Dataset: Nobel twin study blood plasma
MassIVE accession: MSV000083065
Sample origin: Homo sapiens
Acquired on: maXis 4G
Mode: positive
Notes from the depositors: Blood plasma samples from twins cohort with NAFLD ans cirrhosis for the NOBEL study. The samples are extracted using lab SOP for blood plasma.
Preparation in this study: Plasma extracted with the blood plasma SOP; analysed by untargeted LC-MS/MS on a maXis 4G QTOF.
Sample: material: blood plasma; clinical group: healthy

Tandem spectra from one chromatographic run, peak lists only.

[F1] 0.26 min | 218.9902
<pre>
80.934 36
82.931 100
83.943 15
85.014 16
90.962 97
99.045 6
118.064 7
148.992 9
150.953 18
158.940 8
159.026 5
160.010 56
160.992 8
161.985 16
162.020 83
164.001 8
177.031 7
218.988 19
</pre>

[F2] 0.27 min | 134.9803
<pre>
88.090 3
93.049 2
97.974 1
102.072 2
134.980 100
</pre>

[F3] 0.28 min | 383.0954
<pre>
80.943 19
82.941 8
149.010 14
196.855 6
203.042 100
204.043 7
206.882 6
210.039 6
256.807 6
</pre>

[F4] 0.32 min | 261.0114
<pre>
80.948 95
82.945 22
86.096 5
135.003 10
149.018 5
203.024 4
203.053 100
</pre>

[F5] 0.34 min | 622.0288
<pre>
80.947 7
149.019 6
162.052 4
164.922 11
176.064 4
191.038 6
203.055 15
210.052 7
210.918 5
220.067 4
229.924 4
234.980 5
244.924 4
245.936 8
247.932 5
252.920 4
261.016 5
269.938 7
287.942 4
291.934 6
331.951 4
347.001 4
414.977 4
455.996 4
477.990 6
540.007 12
558.011 5
622.031 100
</pre>

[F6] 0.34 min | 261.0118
<pre>
80.947 100
82.945 48
135.005 25
149.018 6
150.974 4
185.101 4
192.057 4
198.110 5
203.052 93
</pre>

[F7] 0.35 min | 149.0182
<pre>
79.050 9
80.946 21
80.997 9
82.941 8
84.081 7
90.905 7
102.052 14
103.055 18
104.052 34
130.085 7
130.970 9
131.055 8
131.088 17
132.060 8
133.030 15
149.020 100
</pre>

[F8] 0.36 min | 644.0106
<pre>
96.920 9
140.031 7
162.015 6
164.920 17
176.064 15
191.037 10
191.123 6
192.085 7
203.050 35
204.049 8
210.049 11
221.019 8
226.040 7
258.835 8
261.035 6
275.983 7
287.897 6
290.945 11
302.121 9
348.029 9
372.064 9
376.916 8
377.058 8
394.036 7
429.940 7
448.830 6
454.843 8
644.009 100
</pre>

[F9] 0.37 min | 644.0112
<pre>
135.004 10
154.969 5
156.981 5
164.920 10
169.084 4
174.016 8
176.066 10
184.979 4
198.857 5
201.022 4
203.052 29
213.000 5
219.076 4
224.876 6
226.046 18
227.045 6
233.084 6
252.923 4
256.828 6
258.824 6
280.087 5
301.021 6
316.159 5
318.981 6
350.906 6
406.823 5
599.864 5
644.015 100
</pre>

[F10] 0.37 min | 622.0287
<pre>
96.921 5
135.001 5
149.017 5
150.015 4
150.980 4
164.915 5
168.970 4
191.040 4
203.051 8
210.051 6
212.914 7
226.045 4
227.057 4
229.917 5
234.978 4
248.916 4
264.935 4
329.956 6
347.968 4
395.967 5
413.977 4
415.973 6
475.996 5
477.992 7
540.004 16
541.015 4
559.021 4
622.028 100
</pre>

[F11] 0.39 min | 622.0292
<pre>
80.946 3
125.991 4
135.002 3
149.017 10
162.055 3
164.920 4
198.861 4
203.049 14
208.976 3
226.044 6
227.924 4
245.936 3
248.912 3
267.944 4
268.982 3
272.794 3
274.934 5
287.940 4
289.945 7
311.956 3
312.967 3
393.971 6
415.981 3
476.000 4
477.994 6
540.013 6
558.008 3
622.031 100
</pre>

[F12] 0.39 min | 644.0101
<pre>
135.001 6
149.018 12
164.919 6
176.060 6
177.059 4
180.893 5
191.041 9
196.037 8
198.858 8
200.037 5
203.050 17
204.053 8
221.787 5
284.011 5
296.068 4
314.722 4
343.923 4
344.995 4
361.050 4
362.058 4
403.906 4
426.959 5
431.975 4
458.066 4
462.014 5
477.859 4
526.910 6
644.012 100
</pre>

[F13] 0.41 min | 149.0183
<pre>
80.949 15
84.043 6
85.044 14
86.049 7
90.905 5
90.977 8
93.046 9
102.056 25
102.971 5
104.054 44
104.992 14
107.048 7
110.012 7
113.026 4
119.008 4
121.063 8
129.103 11
130.049 5
131.053 9
133.030 35
149.018 100
</pre>

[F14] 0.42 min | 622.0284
<pre>
149.017 3
165.941 3
176.065 3
183.990 3
203.056 4
206.974 4
210.049 5
210.920 3
228.919 3
245.932 6
258.828 4
267.941 4
269.937 7
274.934 4
287.947 5
289.947 9
310.013 4
351.959 5
393.967 4
410.875 3
413.972 4
415.966 3
475.990 5
477.990 3
496.000 4
496.031 3
540.008 14
622.027 100
</pre>

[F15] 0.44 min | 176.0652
<pre>
84.962 9
87.044 10
115.037 7
116.066 2
129.099 12
130.098 7
133.093 7
151.939 7
157.066 8
158.978 8
159.014 4
159.073 13
159.990 6
165.009 7
176.066 100
</pre>

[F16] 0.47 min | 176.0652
<pre>
106.994 11
115.088 16
118.078 17
129.024 19
132.957 8
133.934 17
134.989 12
158.002 23
159.075 25
176.066 100
</pre>

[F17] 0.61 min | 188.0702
<pre>
82.942 7
83.022 7
84.043 9
84.960 17
87.911 9
91.052 6
100.965 9
102.970 3
115.055 10
118.064 28
118.966 7
127.033 15
129.075 6
131.085 7
131.976 10
142.067 22
143.000 20
143.072 14
144.078 32
146.059 69
161.012 22
163.029 8
188.069 100
</pre>

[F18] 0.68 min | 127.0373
<pre>
80.992 9
84.958 100
86.097 12
98.011 4
99.005 9
108.919 15
109.027 15
127.038 46
</pre>

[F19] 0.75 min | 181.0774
<pre>
90.951 11
91.052 8
95.973 11
97.968 35
99.949 8
103.054 10
108.959 11
111.965 9
112.946 11
113.962 20
116.975 11
119.025 8
122.030 10
123.038 12
124.048 18
131.972 14
136.074 38
136.954 11
141.959 79
142.943 11
157.978 13
159.968 100
163.933 9
165.034 11
165.056 28
169.062 12
177.978 39
181.074 68
</pre>

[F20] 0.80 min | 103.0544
<pre>
84.959 60
103.056 100
</pre>

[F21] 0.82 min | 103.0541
<pre>
77.039 22
84.082 5
84.958 19
85.030 9
103.054 100
</pre>

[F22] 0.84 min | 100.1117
<pre>
83.085 47
100.110 100
</pre>

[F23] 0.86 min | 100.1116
<pre>
83.093 16
100.111 100
</pre>

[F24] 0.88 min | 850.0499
<pre>
148.037 8
155.984 9
165.005 8
210.048 9
212.042 8
236.965 8
248.907 9
299.927 17
306.952 8
312.972 9
322.830 7
348.839 8
356.966 8
411.943 7
420.993 9
533.877 10
547.970 11
600.771 9
604.987 8
612.901 7
628.876 9
639.967 10
671.854 8
675.975 7
703.549 9
808.004 100
808.998 21
850.042 19
</pre>

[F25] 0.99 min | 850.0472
<pre>
204.060 11
210.018 8
245.058 11
248.915 8
249.062 9
300.945 8
337.939 12
355.926 10
443.842 8
446.810 10
453.943 9
455.932 9
479.018 14
479.109 8
566.019 10
593.050 9
612.046 8
645.409 9
673.033 8
675.968 8
675.990 8
686.016 8
755.217 8
807.763 8
807.924 8
808.004 100
808.985 18
850.049 32
</pre>

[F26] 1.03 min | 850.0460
<pre>
155.978 10
196.036 15
198.948 11
216.957 14
226.910 17
227.926 15
239.994 13
297.932 11
312.792 12
320.853 12
338.220 11
402.353 15
435.882 12
443.994 11
463.014 12
468.885 14
477.986 12
513.926 11
531.994 15
588.766 11
590.959 13
613.945 11
620.016 15
675.961 11
692.978 11
727.906 14
807.999 100
850.055 20
</pre>

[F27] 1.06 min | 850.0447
<pre>
117.934 9
173.994 11
182.082 13
182.968 11
196.034 12
203.054 17
208.011 18
210.049 11
221.091 10
225.932 14
227.925 11
233.961 10
249.062 10
254.963 10
299.921 11
319.939 14
344.896 13
350.106 10
373.031 10
425.971 10
432.354 16
432.928 9
589.942 13
642.903 9
659.073 9
698.828 10
807.999 100
808.999 17
</pre>

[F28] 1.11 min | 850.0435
<pre>
131.004 7
225.932 8
227.000 9
228.912 6
248.916 12
275.993 7
289.969 11
347.962 8
357.978 7
359.949 7
390.091 8
471.999 8
488.730 6
529.737 8
592.571 9
637.131 7
675.103 7
695.428 7
697.220 6
704.558 9
730.936 8
734.760 7
744.765 7
760.023 9
789.171 10
807.998 100
809.001 24
820.722 8
</pre>

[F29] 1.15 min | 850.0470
<pre>
166.084 12
171.995 16
188.066 27
210.048 10
227.087 9
232.943 14
245.934 14
252.960 13
266.057 10
275.991 14
302.988 16
306.073 12
312.934 10
315.054 12
327.989 10
336.179 12
366.966 12
443.014 17
450.822 10
484.485 10
504.063 12
569.374 11
583.963 11
589.436 11
694.011 14
799.043 11
807.999 100
809.000 33
</pre>

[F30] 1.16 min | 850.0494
<pre>
121.995 15
193.060 13
205.093 15
209.076 15
216.956 15
227.923 23
291.984 21
294.174 14
310.843 17
319.933 24
374.444 16
398.975 14
445.048 23
475.505 18
528.878 19
552.067 16
563.962 18
605.038 24
623.915 14
645.145 19
652.955 14
663.434 15
675.990 22
707.810 14
758.487 18
808.002 100
808.998 30
850.043 17
</pre>
